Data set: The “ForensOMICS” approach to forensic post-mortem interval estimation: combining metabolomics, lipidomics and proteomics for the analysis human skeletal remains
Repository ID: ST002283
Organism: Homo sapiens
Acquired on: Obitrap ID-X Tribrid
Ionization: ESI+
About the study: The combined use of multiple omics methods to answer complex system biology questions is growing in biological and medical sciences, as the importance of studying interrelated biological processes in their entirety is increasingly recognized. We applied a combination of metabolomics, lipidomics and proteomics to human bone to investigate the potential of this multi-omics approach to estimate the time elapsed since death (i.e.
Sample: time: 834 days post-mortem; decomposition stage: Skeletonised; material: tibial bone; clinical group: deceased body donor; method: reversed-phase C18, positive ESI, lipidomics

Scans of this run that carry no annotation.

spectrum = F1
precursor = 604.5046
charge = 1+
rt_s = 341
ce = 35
m/z            intensidade
-----------------------------
173.4632       0.03
544.4724       0.01
586.4939       0.02
604.5044       1.00

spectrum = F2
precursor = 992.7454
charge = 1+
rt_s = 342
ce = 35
m/z            intensidade
-----------------------------
112.8922       0.60
166.0876       0.92
287.9824       0.76
304.7272       1.00

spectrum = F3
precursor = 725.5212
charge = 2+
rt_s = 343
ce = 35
m/z            intensidade
-----------------------------
125.5127       0.07
133.0856       0.78
134.0890       0.11
135.0782       0.07
173.4569       1.00
173.4665       0.50
177.1118       0.41
184.0730       0.48
215.2047       0.10
221.1384       0.18
224.2730       0.10
455.7053       0.11
688.3634       0.13
718.0103       0.12
801.6303       0.14
1214.8796      0.15

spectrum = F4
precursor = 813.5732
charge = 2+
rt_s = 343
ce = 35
m/z            intensidade
-----------------------------
137.0958       0.05
137.8604       0.04
139.1116       0.06
142.4050       0.04
149.0956       0.08
150.0189       0.04
173.4564       0.35
173.4660       0.30
183.4468       0.04
184.0736       0.08
192.5315       0.04
195.1377       0.09
382.1711       0.05
411.9336       0.05
606.4214       0.07
624.4323       0.22
655.4568       0.18
656.4597       1.00
706.4895       0.05
748.5423       0.09
815.6111       0.10
915.2913       0.05
1068.4122      0.05
1162.8442      0.05

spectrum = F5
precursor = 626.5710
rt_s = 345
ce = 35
m/z            intensidade
-----------------------------
85.8928        0.34
87.0441        0.40
89.0595        1.00
133.0857       0.49
201.2541       0.35
231.9692       0.33
283.2631       0.58
287.9592       0.41
296.2986       0.38
442.9815       0.37
449.0208       0.35
536.8956       0.36
588.4975       0.37

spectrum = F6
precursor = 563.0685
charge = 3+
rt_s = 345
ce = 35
m/z            intensidade
-----------------------------
141.1753       0.07
154.5778       0.07
165.4831       0.08
173.4618       1.00
177.1114       0.10
193.0161       0.12
197.2005       0.09
211.0269       0.09
239.2709       0.08
297.4052       0.08
333.1043       0.09
429.0886       0.11
439.1892       0.11
516.2987       0.09
547.3312       0.18
547.3991       0.10
773.9652       0.10
825.5059       0.09

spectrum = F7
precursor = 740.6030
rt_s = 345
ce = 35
m/z            intensidade
-----------------------------
85.9847        0.46
89.0595        0.43
110.1076       0.53
127.0431       0.54
127.0989       0.62
127.1043       0.69
156.8541       0.68
235.2771       0.93
332.3348       0.79
383.3315       1.00
439.1224       0.87
569.8868       0.93
629.7225       0.98
660.8889       0.87

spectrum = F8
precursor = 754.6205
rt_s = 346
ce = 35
m/z            intensidade
-----------------------------
92.8640        0.40
104.9651       0.38
148.0499       0.54
174.0290       0.52
183.8988       0.65
501.4689       1.00
567.4802       0.85

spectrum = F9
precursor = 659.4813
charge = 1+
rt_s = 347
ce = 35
m/z            intensidade
-----------------------------
81.0698        0.03
85.1011        0.04
89.0595        0.03
95.0854        0.05
97.1008        0.04
105.0694       0.02
107.0853       0.03
109.1009       0.04
121.1013       0.04
135.1162       0.03
206.1706       0.03
328.1625       0.03
465.1660       0.03
521.4564       1.00
588.4376       0.03

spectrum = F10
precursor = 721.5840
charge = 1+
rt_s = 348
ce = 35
m/z            intensidade
-----------------------------
86.0967        0.11
125.0003       0.12
134.0275       0.06
184.0745       1.00
216.2103       0.07
284.9457       0.08
308.3428       0.07
342.3799       0.07
404.1045       0.06

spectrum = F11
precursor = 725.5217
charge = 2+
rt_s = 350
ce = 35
m/z            intensidade
-----------------------------
131.0699       0.11
133.0857       0.65
150.8957       0.07
173.4586       1.00
173.4679       0.13
177.1118       0.21
177.8672       0.06
184.0732       0.21
221.1383       0.10
265.1638       0.08
276.0247       0.07
276.7231       0.07
567.4744       0.12
621.3155       0.08
718.0120       0.12
727.0295       0.08
727.5764       0.08
804.2068       0.09
957.1033       0.09

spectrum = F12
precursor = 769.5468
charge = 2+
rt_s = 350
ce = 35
m/z            intensidade
-----------------------------
133.0857       1.00
148.8560       0.10
154.2993       0.10
163.2494       0.08
171.0206       0.09
173.4556       0.47
173.4650       0.75
177.1122       0.41
183.2800       0.11
221.1378       0.27
246.3770       0.09
259.6177       0.13
341.3415       0.16
387.4874       0.11
458.6203       0.12
545.4573       0.44
761.0290       0.17
873.5430       0.11
1213.8932      0.19
1256.8984      0.15

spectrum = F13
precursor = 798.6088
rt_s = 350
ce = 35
m/z            intensidade
-----------------------------
89.0597        0.02
167.0700       0.04
181.0491       0.08
232.2375       0.02
310.9175       0.03
527.4474       0.03
545.4564       1.00
563.4677       0.03
777.3664       0.02

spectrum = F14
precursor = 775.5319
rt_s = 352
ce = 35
m/z            intensidade
-----------------------------
89.0594        0.02
103.9296       0.01
119.0772       0.01
133.0858       0.02
141.0759       0.01
187.1114       0.01
211.9397       0.01
245.9905       0.02
292.2394       0.02
715.2898       0.02
775.5325       1.00

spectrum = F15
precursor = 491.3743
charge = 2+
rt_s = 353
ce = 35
m/z            intensidade
-----------------------------
106.7050       0.03
119.1198       0.03
126.6922       0.03
133.0856       0.25
140.4829       0.04
147.3238       0.03
147.3436       0.06
147.3534       0.08
147.3634       0.12
147.3722       0.04
147.3825       0.03
161.4290       0.03
173.4551       0.08
173.4644       0.20
176.1040       0.03
177.1120       0.13
192.8732       0.04
211.1436       0.04
220.0269       0.04
288.9220       0.06
328.8626       0.09
355.2114       0.04
362.7249       0.05
377.2699       0.07
377.2958       1.00
378.8409       0.06
404.3059       0.11
405.2904       0.73
423.3036       0.05
424.8372       0.09
446.8292       0.05
456.0889       0.04
566.2652       0.04
576.9673       0.05
652.4092       0.04
702.4761       0.05

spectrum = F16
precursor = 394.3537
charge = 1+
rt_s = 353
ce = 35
m/z            intensidade
-----------------------------
70.0650        1.00
96.8805        0.02
130.1224       0.04
363.4295       0.03

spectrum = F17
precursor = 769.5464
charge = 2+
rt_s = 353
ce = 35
m/z            intensidade
-----------------------------
131.0696       0.06
133.0857       1.00
134.0890       0.12
155.4601       0.06
156.3784       0.06
161.1168       0.10
173.4619       0.96
177.1121       0.51
178.3484       0.06
181.0493       0.10
192.2303       0.07
199.1252       0.14
221.1382       0.33
229.6511       0.11
243.1519       0.07
251.6646       0.16
259.5506       0.06
273.6776       0.08
309.1921       0.15
341.3422       0.13
353.2170       0.11
385.3668       0.16
397.9687       0.07
516.4483       0.13
545.4562       0.89
631.6016       0.07
761.5345       0.17
769.5413       0.18
785.3465       0.08
916.5674       0.11
985.2008       0.08
1048.6385      0.09
1135.5804      0.08
1345.9589      0.15

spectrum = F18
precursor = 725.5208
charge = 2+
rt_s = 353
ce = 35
m/z            intensidade
-----------------------------
128.8613       0.05
133.0857       0.58
134.0889       0.08
135.0748       0.06
138.1067       0.05
161.9562       0.06
167.9320       0.06
173.4600       1.00
177.1120       0.26
177.3791       0.07
230.1535       0.08
298.3188       0.09
359.2854       0.07
363.2879       0.07
372.1294       0.07
386.3725       0.07
406.2482       0.07
438.8483       0.07
551.8589       0.08
563.6037       0.08
570.0388       0.07
699.7759       0.07
717.5078       0.13
1374.0034      0.09

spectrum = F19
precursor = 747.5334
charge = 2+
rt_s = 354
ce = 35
m/z            intensidade
-----------------------------
128.3916       0.05
133.0857       0.54
134.0890       0.12
134.2560       0.05
144.9633       0.05
149.9285       0.05
153.6667       0.05
155.0989       0.08
167.8397       0.06
173.4612       1.00
177.1120       0.17
184.0731       0.21
187.2677       0.07
207.5691       0.06
221.1384       0.12
224.4772       0.06
330.1379       0.06
344.3545       0.07
577.4111       0.09
731.5422       0.15
749.5373       0.12
782.8447       0.07
919.5670       0.08
1254.0372      0.08
1369.1237      0.08

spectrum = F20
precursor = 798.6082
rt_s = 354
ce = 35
m/z            intensidade
-----------------------------
167.0699       0.06
181.0492       0.06
545.4564       1.00
545.5051       0.03
730.5219       0.19

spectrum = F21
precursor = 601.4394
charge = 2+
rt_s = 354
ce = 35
m/z            intensidade
-----------------------------
128.9976       0.13
133.0857       0.63
134.0891       0.13
145.1899       0.12
147.3375       0.15
147.3471       0.19
147.3576       0.46
147.3674       0.29
147.3769       0.22
147.3864       0.12
173.4631       1.00
177.1122       0.38
221.1391       0.25
228.8509       0.13
309.5292       0.15
345.8167       0.14
368.7175       0.16
651.0861       0.16
1188.6178      0.17
1201.2842      0.17

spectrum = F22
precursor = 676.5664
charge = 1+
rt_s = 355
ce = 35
m/z            intensidade
-----------------------------
88.9685        0.01
150.0773       0.04
192.9681       0.01
197.2263       0.01
197.9872       0.01
278.9941       0.01
344.1449       0.01
378.8038       0.01
453.0332       0.01
454.4375       0.01
466.0235       0.01
476.2548       0.01
544.4750       0.02
616.5039       0.03
676.5657       1.00

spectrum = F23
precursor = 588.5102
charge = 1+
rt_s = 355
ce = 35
m/z            intensidade
-----------------------------
89.0595        0.02
107.9437       0.01
133.0856       0.01
134.0047       0.01
161.9170       0.01
191.7837       0.01
230.2174       0.01
444.5243       0.01
570.4977       0.02
588.5090       1.00

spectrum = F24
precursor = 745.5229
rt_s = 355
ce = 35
m/z            intensidade
-----------------------------
89.0596        0.02
124.1616       0.01
133.0858       0.01
141.1221       0.01
178.1293       0.01
184.0728       0.02
185.2139       0.01
190.9639       0.01
271.8897       0.02
341.3887       0.01
431.1012       0.01
590.8977       0.01
745.5222       1.00

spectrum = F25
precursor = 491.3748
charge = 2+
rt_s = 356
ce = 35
m/z            intensidade
-----------------------------
98.0235        0.03
98.0317        0.03
98.5265        0.03
111.1171       0.04
119.8706       0.03
122.8297       0.03
128.8760       0.04
133.0856       0.26
137.8396       0.04
150.2326       0.04
167.0377       0.05
173.4557       0.31
173.4654       0.36
175.0965       0.06
177.1122       0.08
185.4665       0.05
189.0958       0.06
191.3623       0.05
220.9356       0.05
221.1386       0.06
261.7969       0.05
288.9216       0.10
328.8632       0.06
377.2958       1.00
378.8396       0.07
404.3079       0.06
405.2905       0.66
410.6725       0.06
424.8360       0.07
459.2772       0.06
580.9384       0.05
662.6028       0.06
737.2144       0.06
790.5818       0.06

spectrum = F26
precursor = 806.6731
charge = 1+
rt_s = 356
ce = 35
m/z            intensidade
-----------------------------
89.0598        0.03
95.0634        0.03
104.8544       0.04
125.1450       0.03
152.9614       0.04
163.8574       0.04
182.8272       0.04
199.1804       0.14
200.1648       0.07
227.1753       0.18
245.1859       1.00
353.7619       0.06
358.2701       0.16
360.3652       0.07
363.9725       0.05
376.3582       0.07
383.1718       0.05
388.7649       0.05
401.8364       0.05
427.2898       0.07
489.4420       0.64
517.4363       0.54
534.4656       0.05
535.4470       0.13
630.5203       0.09
647.1514       0.06
648.5319       0.44
733.6198       0.17
761.6148       0.50

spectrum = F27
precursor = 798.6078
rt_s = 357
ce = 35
m/z            intensidade
-----------------------------
89.0595        0.07
99.8887        0.05
121.9266       0.06
186.0134       0.09
193.9316       0.08
411.7627       0.10
443.4825       0.10
504.6031       0.10
544.1492       0.10
545.4562       1.00
586.0139       0.10
589.0429       0.09
730.5223       0.75
777.4296       0.09

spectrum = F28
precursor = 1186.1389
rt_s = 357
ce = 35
m/z            intensidade
-----------------------------
134.8354       0.60
170.9471       0.74
177.1118       0.78
182.1767       0.77
194.0014       0.75
280.8486       0.81
405.7922       0.75
947.1453       1.00
1022.6785      0.80
1062.3149      0.97

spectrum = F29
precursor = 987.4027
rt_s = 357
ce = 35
m/z            intensidade
-----------------------------
139.0456       0.66
142.8880       0.64
205.2015       0.74
223.2535       0.82
252.8770       0.78
285.1490       0.85
323.3317       0.88
530.6716       1.00

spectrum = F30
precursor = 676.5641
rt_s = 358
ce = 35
m/z            intensidade
-----------------------------
79.0506        0.01
94.9103        0.01
115.0116       0.01
150.0772       0.16
295.7471       0.01
303.6963       0.01
544.4705       0.02
616.5042       0.03
676.5662       1.00
